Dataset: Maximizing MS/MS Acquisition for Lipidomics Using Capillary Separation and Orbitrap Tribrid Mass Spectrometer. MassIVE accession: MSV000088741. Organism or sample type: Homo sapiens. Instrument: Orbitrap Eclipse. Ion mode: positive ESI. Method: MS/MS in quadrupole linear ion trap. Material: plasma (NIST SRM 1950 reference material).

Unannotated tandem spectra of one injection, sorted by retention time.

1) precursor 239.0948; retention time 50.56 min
#m/z	Rel. Int.
44.9490	0.15
67.0530	0.15
68.9860	0.22
74.0411	0.16
81.0250	0.12
83.0581	0.31
88.9600	0.18
90.9900	0.13
94.9421	0.19
102.1290	0.21
105.1231	0.21
111.9360	0.11
113.1361	0.14
121.0550	0.16
122.0040	0.17
125.1641	0.17
133.0131	0.17
138.0210	0.14
139.1661	0.15
142.0381	0.13
154.0080	0.10
156.1810	0.13
157.9180	0.17
164.1111	0.15
165.8690	0.15
198.0070	0.16
212.1080	0.10
221.9890	1.00

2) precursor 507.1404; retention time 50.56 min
#m/z	Rel. Int.
88.0430	0.11
102.1200	0.15
112.9850	0.08
123.0600	1.00
124.0171	0.14
149.0101	0.07
168.8470	0.05
212.9680	0.07
243.9620	0.07
313.0381	0.07
347.8461	0.08
349.2080	0.10
352.8420	0.06
353.7061	0.50
357.0820	0.07
381.0311	0.09
381.8860	0.41
401.0930	0.15
404.0920	0.11
404.4070	0.05
412.1090	0.08
423.1340	0.07
424.0360	0.12
437.5140	0.08
465.9640	0.12
473.6810	0.12
479.8590	0.07
496.1630	0.05

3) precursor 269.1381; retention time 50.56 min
#m/z	Rel. Int.
42.9091	0.05
54.9620	0.36
56.9380	0.29
68.9700	0.12
83.0511	0.08
84.0160	0.05
92.9860	0.02
95.0790	0.03
97.0540	0.06
99.0460	1.00
100.0490	0.55
108.0041	0.03
109.0751	0.03
123.1100	0.04
135.1460	0.06
135.8881	0.03
137.1700	0.03
142.1621	0.03
152.0101	0.02
154.1130	0.03
157.9070	0.12
179.0451	0.04
185.9620	0.03
196.9711	0.03
198.8391	0.02
224.0050	0.03
225.0180	0.02
228.0010	0.03

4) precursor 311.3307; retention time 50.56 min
#m/z	Rel. Int.
56.9670	0.06
58.9561	0.02
69.0080	0.05
70.9920	0.03
72.9971	0.16
83.0350	0.05
85.1151	0.04
91.0760	0.28
95.0900	0.02
110.9860	0.02
149.0561	0.03
220.9581	0.81
225.0161	0.31
227.0470	0.06
239.1071	1.00

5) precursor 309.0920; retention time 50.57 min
#m/z	Rel. Int.
56.9701	0.15
59.0220	1.00
68.9740	0.02
82.9560	0.02
95.0060	0.03
97.1050	0.03
109.0900	0.02
115.0041	0.03
117.0520	0.05
121.0311	0.05
123.0991	0.28
136.9701	0.02
175.1970	0.03
194.9310	0.02
197.2380	0.02
212.9340	0.02
221.0560	0.03
249.0550	0.03
267.1041	0.02
291.0410	0.03

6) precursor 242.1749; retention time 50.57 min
#m/z	Rel. Int.
56.9721	1.00
70.0630	0.18
71.0871	0.49
80.9671	0.22
83.0090	0.36
85.8730	0.24
88.0350	0.45
98.1071	0.27
98.9930	0.21
102.0630	0.45
104.9801	0.27
109.0991	0.34
110.9770	0.20
115.0400	0.19
141.8950	0.17
148.1640	0.27
151.1770	0.32
153.9070	0.17
160.0280	0.21
169.0140	0.32
181.9810	0.50
186.1290	0.40
188.1090	0.43
189.0140	0.17
197.1621	0.38
200.0081	0.33
214.0661	0.31
224.0600	0.30

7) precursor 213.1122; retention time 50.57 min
#m/z	Rel. Int.
42.9020	0.14
57.0230	0.95
67.0450	0.17
69.0571	1.00
79.0010	0.16
81.0761	0.14
83.0780	0.38
85.0610	0.24
97.1211	0.41
98.9851	0.28
107.0030	0.25
108.9570	0.16
111.1320	0.52
121.0100	0.27
126.0020	0.27
127.0440	0.16
131.1161	0.18
135.0741	0.15
138.9950	0.27
141.0641	0.39
142.9911	0.17
149.1090	0.14
153.0140	0.18
157.1170	0.51
171.1660	0.15
176.9661	0.14
185.0640	0.25
195.0800	0.21

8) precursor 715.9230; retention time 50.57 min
#m/z	Rel. Int.
356.6830	0.26
371.6500	0.10
384.8351	0.63
398.8930	0.11
399.4750	0.15
399.8831	0.11
426.0020	0.11
426.8800	0.86
441.7211	0.39
468.8010	0.66
482.9840	0.11
483.7721	0.35
484.8610	0.10
493.8260	0.14
495.8630	0.10
510.8800	1.00
514.8450	0.18
515.2211	0.17
521.8801	0.24
538.0480	0.15
542.9650	0.40
549.9631	0.12
564.0590	0.16
564.7390	0.10
565.0980	0.13
578.9921	0.60
591.9440	0.32
606.0170	0.47

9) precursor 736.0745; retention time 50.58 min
#m/z	Rel. Int.
73.9270	0.85
88.1151	0.94
103.1311	0.30
201.8871	0.19
383.9311	0.50
399.8890	0.33
426.0040	0.21
441.7350	0.30
442.9571	0.24
455.1230	0.21
455.8530	0.19
467.7180	0.90
484.9961	0.31
488.2121	0.21
503.8830	0.22
509.8500	0.71
510.9390	0.23
511.8590	0.31
512.7910	0.33
524.7590	0.44
525.3760	0.21
551.9630	1.00
552.3640	0.30
553.7031	0.20
580.9260	0.28
583.9421	0.20
658.1090	0.55
676.0330	0.21

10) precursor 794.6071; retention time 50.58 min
#m/z	Rel. Int.
102.0790	0.12
173.0791	0.02
184.1021	1.00
264.1820	0.04
521.3770	0.03
521.7500	0.05
549.4150	0.04
589.7450	0.02
653.5991	0.06
673.1330	0.04

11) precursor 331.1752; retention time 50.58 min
#m/z	Rel. Int.
54.9530	0.05
57.0100	0.13
66.9650	0.05
71.0710	0.11
81.0180	0.08
82.9900	0.05
85.0410	0.03
88.0920	0.05
91.0860	0.12
92.0120	0.08
95.0731	0.06
99.0581	1.00
102.0590	0.06
108.1280	0.08
109.0890	0.07
123.1250	0.07
149.0650	0.08
161.0831	0.04
174.9141	0.06
228.8510	0.07
229.1680	0.07
257.1690	0.03
267.1501	0.03
270.8710	0.11
271.1790	0.10
274.9980	0.03
285.1170	0.04
313.1041	0.09

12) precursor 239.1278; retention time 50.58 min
#m/z	Rel. Int.
44.9430	0.62
57.0430	0.46
58.9400	0.11
59.9611	0.12
69.0260	0.16
71.0581	0.17
73.0130	0.46
81.0020	0.17
83.0020	0.15
85.0280	0.13
89.0030	0.51
90.9630	0.88
97.0740	0.23
105.0640	0.46
107.0160	0.11
109.0580	0.20
119.0320	0.11
123.0741	0.17
125.0770	0.10
132.9890	0.13
137.0340	0.13
149.0300	0.12
157.0530	0.11
161.0260	0.14
182.9821	0.16
197.1050	0.12
210.9220	0.11
221.1230	1.00

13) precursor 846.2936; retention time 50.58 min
#m/z	Rel. Int.
93.0380	0.13
121.0291	0.16
149.1581	0.16
166.9730	0.73
182.1250	0.11
184.0930	0.53
221.0650	0.96
224.9961	0.39
239.0540	1.00
240.1940	0.13
266.0481	0.13
286.2250	0.17
295.0750	0.82
299.1161	0.95
356.0901	0.17
369.1470	0.20
385.8281	0.15
420.3440	0.13
427.9711	0.19
442.6620	0.11
508.8920	0.14
514.1410	0.15
524.8270	0.18
549.5550	0.28
575.4960	0.18
583.5511	0.12
633.8800	0.13
676.1561	0.13

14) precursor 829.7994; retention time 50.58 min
#m/z	Rel. Int.
110.1440	0.07
123.1091	0.06
135.0191	0.07
137.0360	0.06
184.0990	0.54
184.8460	0.06
203.0800	0.05
204.9300	0.05
225.1810	0.05
253.2381	0.07
273.0510	0.05
294.0150	0.06
343.0080	0.06
384.7060	0.07
523.4260	0.40
524.4601	0.39
570.5161	0.23
570.8900	0.11
571.6360	1.00
572.2410	0.05
645.7411	0.06
647.4811	0.61
647.7870	0.08
648.5000	0.05
668.5240	0.06
719.4950	0.06
771.3540	0.26
771.9920	0.08

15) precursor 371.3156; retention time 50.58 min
#m/z	Rel. Int.
57.0660	0.10
73.0130	0.59
74.0790	0.18
75.0100	0.13
91.0970	0.70
92.0970	0.09
93.0210	0.15
101.0520	0.12
111.0260	0.10
111.9830	0.10
129.0811	0.20
130.0300	0.07
146.9020	0.09
149.0480	0.16
167.0470	0.07
169.0841	0.07
173.0601	0.07
271.1450	0.13
284.8780	0.19
285.2220	0.12
287.0251	1.00
301.0160	0.10
302.9051	0.11
355.0660	0.19
355.3940	0.07
355.8130	0.07
357.2210	0.30
359.7300	0.25

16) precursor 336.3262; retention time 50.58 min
#m/z	Rel. Int.
56.9701	0.44
69.0120	0.69
69.9250	0.26
71.0290	0.52
81.0480	0.87
82.9860	0.72
85.0910	0.58
95.0031	0.45
95.8881	0.29
97.0750	0.41
101.9740	0.36
120.0580	0.40
120.8380	0.33
123.0751	0.44
129.1460	0.29
132.9080	0.44
136.9670	0.35
148.8880	0.71
150.1780	0.28
150.9031	0.49
165.0980	0.25
167.1740	0.29
171.0690	0.39
184.1150	0.25
191.1580	0.31
217.0261	0.27
301.2640	1.00
318.2610	0.45

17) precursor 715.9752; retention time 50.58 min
#m/z	Rel. Int.
356.9871	0.22
358.6851	0.37
384.8510	0.21
386.7600	0.63
399.6660	0.25
400.9561	0.23
425.8450	0.25
426.7500	0.21
443.8910	0.22
456.7020	0.19
469.9071	0.17
470.9040	0.39
471.2590	0.26
485.7220	0.33
495.9280	0.30
498.7271	0.18
499.1951	0.33
510.6710	0.19
511.8080	0.19
512.9020	0.78
523.4291	0.21
523.9141	0.60
527.7620	0.19
544.8101	0.30
551.8280	0.20
565.8480	0.56
580.9800	0.64
607.9860	1.00

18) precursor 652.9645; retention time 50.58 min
#m/z	Rel. Int.
84.0260	0.16
213.2070	0.17
359.4030	0.32
386.7110	0.33
387.8320	0.44
401.4690	0.19
429.7040	0.45
430.1051	0.50
469.8170	0.20
470.7780	0.39
471.8611	0.60
486.9160	0.25
487.6760	0.22
493.5110	0.21
501.0050	0.20
504.6861	0.20
513.9670	0.86
528.6370	0.49
528.9740	0.33
529.7680	0.16
534.9890	0.19
554.1010	0.19
556.1070	1.00
588.0490	0.49
596.2751	0.18
602.0131	0.18
614.0521	0.34
639.2760	0.40

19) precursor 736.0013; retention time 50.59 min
#m/z	Rel. Int.
74.0910	0.72
86.1020	0.19
88.0590	0.61
103.1160	0.41
183.9551	0.32
385.7920	0.36
397.1990	0.28
399.8870	0.23
426.9000	0.44
432.1080	0.24
442.7961	0.32
445.3651	0.27
453.9330	0.20
469.4921	0.21
469.8970	0.48
483.7721	0.30
498.8690	0.20
500.8180	0.27
510.9340	0.17
511.6581	0.44
512.0070	0.93
526.6981	0.60
527.0920	0.39
539.9320	0.22
553.8090	1.00
585.8760	0.59
603.9150	0.21
659.7460	0.34

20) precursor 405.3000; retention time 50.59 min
#m/z	Rel. Int.
57.0040	0.24
69.0580	0.12
71.0750	0.51
81.0251	0.16
88.0050	0.22
90.9481	0.13
99.0311	0.14
102.0891	0.15
148.9880	1.00
149.8371	0.13
167.8800	0.14
202.1051	0.15
223.1291	0.25
224.0880	0.16
224.9110	0.16
226.0000	0.46
226.9900	0.27
228.1360	0.27
239.1930	0.29
240.1020	0.24
241.0650	0.19
241.9821	0.19
297.8750	0.14
298.2860	0.40
299.7340	0.15
315.6910	0.14
344.9991	0.23
363.3411	0.34

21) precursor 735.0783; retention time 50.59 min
#m/z	Rel. Int.
74.0340	0.21
88.0670	0.38
103.1291	0.10
184.1060	0.22
247.1210	0.11
354.9130	0.14
382.7410	0.24
383.6620	0.13
398.6851	0.26
399.7041	0.09
424.8000	0.27
427.8390	0.11
441.3260	0.09
466.7831	0.36
481.7890	0.13
484.7530	0.18
499.8911	0.10
508.9071	0.18
510.7920	0.17
511.7440	0.17
513.5270	0.15
523.8450	0.22
541.9970	0.08
550.9141	1.00
554.4171	0.09
583.0060	0.19
634.7170	0.09
656.9530	0.24

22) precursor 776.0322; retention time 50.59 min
#m/z	Rel. Int.
102.0910	0.14
356.8270	0.20
384.7160	0.71
399.7470	0.18
400.6711	0.11
426.8320	0.67
441.6510	0.23
442.0210	0.11
467.9071	0.09
468.8630	0.75
479.7440	0.11
483.8550	0.32
484.9091	0.09
495.7710	0.12
510.9250	1.00
514.7480	0.75
515.7080	0.13
516.0120	0.09
526.9390	0.24
541.8210	0.09
542.9300	0.66
552.9360	0.15
564.9501	0.13
579.0010	0.54
591.9550	0.14
606.0231	0.40
715.8200	0.34
716.1481	0.19

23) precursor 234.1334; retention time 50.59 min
#m/z	Rel. Int.
54.9170	0.23
57.0040	0.08
66.9760	0.05
70.9980	0.11
71.9401	0.04
82.9690	0.19
87.0991	0.03
89.0081	0.08
97.0371	0.03
99.0911	0.06
100.9950	0.12
110.9871	0.49
127.0140	0.03
128.0881	0.03
129.1120	0.12
147.0580	0.14
155.0140	0.78
172.9990	0.97
174.1761	0.05
182.8170	0.03
188.0021	0.06
192.0930	0.03
198.9050	0.04
199.2100	0.10
205.8280	0.03
206.1630	0.06
216.0700	0.03
217.0980	1.00

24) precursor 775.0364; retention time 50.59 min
#m/z	Rel. Int.
238.9780	0.20
240.1141	0.16
314.3380	0.99
315.7940	0.14
383.8690	0.42
398.7150	0.16
399.0730	0.18
413.7340	0.17
425.8550	0.59
440.7560	0.29
441.8511	0.19
467.7940	0.74
468.2071	0.22
482.7030	0.33
494.8221	0.18
509.9920	0.84
513.8251	0.53
514.7831	0.20
525.7241	0.23
526.1210	0.22
535.7740	0.17
541.9510	1.00
551.8320	0.15
563.9680	0.22
577.9490	0.62
590.9300	0.35
604.8970	0.32
715.0211	0.46

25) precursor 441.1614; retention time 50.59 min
#m/z	Rel. Int.
56.9900	0.03
88.1160	0.04
99.1170	1.00
102.0700	0.09
158.9701	0.04
352.0670	0.34
356.7170	0.14
370.8380	0.07
381.2620	0.07
398.8340	0.02

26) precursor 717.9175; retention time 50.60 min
#m/z	Rel. Int.
184.1011	0.16
356.8801	0.16
384.7940	0.22
386.8801	0.35
400.9001	0.25
428.7400	0.54
442.9420	0.34
443.7010	0.21
469.8710	0.16
470.8040	0.41
479.7120	0.16
485.8380	0.36
495.8510	0.44
497.8570	0.12
506.0380	0.16
511.7891	0.19
512.9290	0.57
513.5060	0.21
523.8130	1.00
537.8690	0.22
538.9460	0.23
544.8370	0.19
552.0291	0.22
565.8771	0.32
566.9871	0.16
580.9360	0.38
594.0210	0.16
607.9930	0.15

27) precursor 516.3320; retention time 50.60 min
#m/z	Rel. Int.
85.0870	0.03
102.1271	1.00
119.0830	0.12
127.0270	0.02
134.9710	0.02
285.9561	0.03
327.1560	0.05
347.1501	0.02
355.3321	0.15
415.2660	0.03
422.1320	0.04
454.0211	0.02
455.3210	0.02
498.2560	0.02

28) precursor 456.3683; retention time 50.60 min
#m/z	Rel. Int.
57.0501	0.38
59.0430	0.16
60.0680	0.17
74.0460	1.00
95.1250	0.18
101.1151	0.22
111.9740	0.16
144.8211	0.18
148.1470	0.21
175.1660	0.12
177.1170	0.16
187.0600	0.13
231.2361	0.16
270.8190	0.12
271.1960	0.19
280.1290	0.13
345.2450	0.15
352.1760	0.14
354.1230	0.15
356.2860	0.30
356.9460	0.45
358.8521	0.26
372.9420	0.13
386.7030	0.23
397.3190	0.19
398.2151	0.22
402.4470	0.17
439.1470	0.18

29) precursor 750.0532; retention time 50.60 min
#m/z	Rel. Int.
73.9650	0.05
88.1220	1.00
89.1221	0.14
102.1190	0.23
103.0670	0.06
298.7990	0.02
354.4390	0.03
357.8411	0.02
369.8790	0.03
371.8050	0.03
382.3560	0.03
384.1050	0.02
385.2450	0.04
413.3160	0.03
424.7210	0.03
441.8820	0.02
467.8570	0.03
469.9920	0.04
499.8130	0.03
526.9200	0.05
549.1490	0.03
550.8350	0.03
553.9990	0.03
573.8530	0.03
594.0950	0.03
630.9661	0.04
691.4700	0.03
733.2710	0.03

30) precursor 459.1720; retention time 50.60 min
#m/z	Rel. Int.
72.9670	0.33
73.9670	0.21
88.0111	0.15
91.0510	0.38
149.0630	0.77
150.0180	0.41
159.0090	0.23
167.1151	0.69
168.1500	0.28
221.0121	0.50
222.1940	0.27
225.0150	0.71
225.9590	0.68
226.9461	0.15
227.9270	0.25
239.0710	0.86
239.9761	1.00
245.0561	0.08
280.9920	0.27
281.8580	0.16
282.2450	0.28
296.1790	0.08
299.0450	0.56
299.8350	0.26
300.2210	0.37
369.0800	0.13
370.2831	0.17
383.0891	0.07
